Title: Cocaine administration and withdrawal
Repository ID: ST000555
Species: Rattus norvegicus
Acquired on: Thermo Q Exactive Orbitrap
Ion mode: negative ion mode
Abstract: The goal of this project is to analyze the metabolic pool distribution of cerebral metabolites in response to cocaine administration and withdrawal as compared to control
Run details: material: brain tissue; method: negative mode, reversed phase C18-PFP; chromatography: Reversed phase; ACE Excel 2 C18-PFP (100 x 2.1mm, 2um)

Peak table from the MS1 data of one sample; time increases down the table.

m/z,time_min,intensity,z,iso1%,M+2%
205.2,5.51,9.0e5,1,18,2
450.3,5.51,3.3e5,1,25,7
319.4,5.51,6.6e4,1,28,-
307.3,5.52,9.5e5,1,22,4
476.3,5.52,1.2e5,1,28,-
357.3,5.54,1.0e5,1,24,23
874.5,5.54,6.5e4,-,-,-
862.2,5.54,7.6e4,-,-,-
295.3,5.55,6.5e5,1,20,5
500.3,5.55,2.2e5,1,29,5
876.3,5.55,1.0e5,-,-,-
833.6,5.55,6.9e4,-,-,-
476.3,5.57,7.4e5,1,26,7
760.5,5.57,5.8e4,-,-,-
637.4,5.58,1.1e6,1,31,5
316.8,5.58,8.6e5,-,-,-
635.6,5.58,1.8e5,-,-,-
363.4,5.58,1.3e5,-,-,-
874.8,5.58,1.2e5,-,-,-
559.6,5.58,8.6e4,-,-,-
650.5,5.58,4.8e4,-,-,-
664.7,5.58,4.6e4,1,34,-
952.8,5.58,4.1e4,-,-,-
318.6,5.58,2.7e7,1,20,2
317.6,5.58,6.6e6,-,-,-
636.5,5.58,5.0e5,-,-,-
364.3,5.58,4.0e5,1,17,-
602.2,5.59,3.6e5,1,19,7
601.3,5.59,1.1e5,-,-,-
616.1,5.59,6.2e4,1,43,-
353.4,5.59,4.1e4,-,-,-
898.3,5.59,4.0e4,-,-,-
759.6,5.60,4.5e4,-,-,-
283.3,5.61,3.6e7,1,18,2
567.0,5.61,2.5e6,1,17,4
329.1,5.61,4.2e5,1,22,-
395.9,5.61,6.6e4,-,-,-
728.9,5.61,6.4e4,1,27,-
367.1,5.61,6.4e4,1,29,-
645.6,5.61,5.8e4,-,-,-
629.1,5.61,4.4e4,1,55,23
565.9,5.61,1.9e5,-,-,-
381.1,5.61,8.2e4,1,14,-
615.1,5.61,6.4e4,-,-,-
687.4,5.61,4.3e4,1,31,-
874.4,5.62,5.6e4,-,-,-
577.9,5.62,4.2e4,-,-,-
646.6,5.64,3.0e5,1,51,26
309.3,5.65,9.9e5,1,20,4
887.3,5.65,6.8e4,-,-,-
877.3,5.65,4.4e4,-,-,-
359.4,5.65,4.2e4,1,27,11
890.3,5.65,6.6e4,-,-,-
363.2,5.65,6.6e4,-,-,-
478.3,5.66,2.3e5,1,31,8
345.3,5.67,2.4e5,1,28,-
554.1,5.67,1.1e5,1,30,-
568.0,5.67,1.1e5,1,25,8
645.8,5.67,1.1e5,-,-,-
452.4,5.67,9.4e4,1,22,4
903.3,5.67,3.9e4,-,-,-
874.7,5.68,9.1e4,-,-,-
796.2,5.69,1.1e5,-,-,-
796.6,5.69,7.2e4,-,-,-
795.9,5.69,6.2e4,-,-,-
835.6,5.70,6.4e4,1,70,-
478.3,5.72,1.2e6,1,26,4
561.8,5.72,9.0e4,1,37,18
957.0,5.72,8.6e4,1,65,-
297.3,5.73,1.6e5,1,24,21
583.9,5.73,5.3e4,-,-,-
604.1,5.74,6.3e4,1,34,18
618.0,5.74,6.2e4,1,47,11
695.4,5.74,4.7e4,1,50,12
831.6,5.74,4.1e4,-,-,-
580.1,5.77,1.6e5,1,33,7
594.0,5.77,1.3e5,1,43,10
389.2,5.77,3.2e5,1,28,6
301.3,5.77,1.1e5,1,21,-
418.7,5.77,5.5e4,1,31,-
284.3,5.77,4.4e4,-,-,-
277.3,5.81,3.1e5,1,15,-
365.2,5.81,1.1e5,1,22,-
350.8,5.81,8.2e4,1,30,-
259.3,5.81,7.5e4,1,15,5
394.8,5.82,9.9e4,1,28,-
886.3,5.84,4.0e4,-,-,-
901.2,5.86,6.3e4,-,-,-
873.6,5.86,6.0e4,-,-,-
874.6,5.87,7.5e4,-,-,-
311.3,5.87,9.6e5,1,22,4
356.9,5.87,4.7e4,1,25,-
786.5,5.88,9.7e4,1,50,23
253.2,5.89,2.8e5,1,19,-
370.8,5.89,1.2e5,1,20,-
327.0,5.89,8.9e4,1,19,-
415.2,5.92,7.3e4,1,30,-
556.1,5.92,4.2e4,1,41,-
279.3,5.93,8.1e4,-,-,-
480.3,5.94,3.3e5,1,32,7
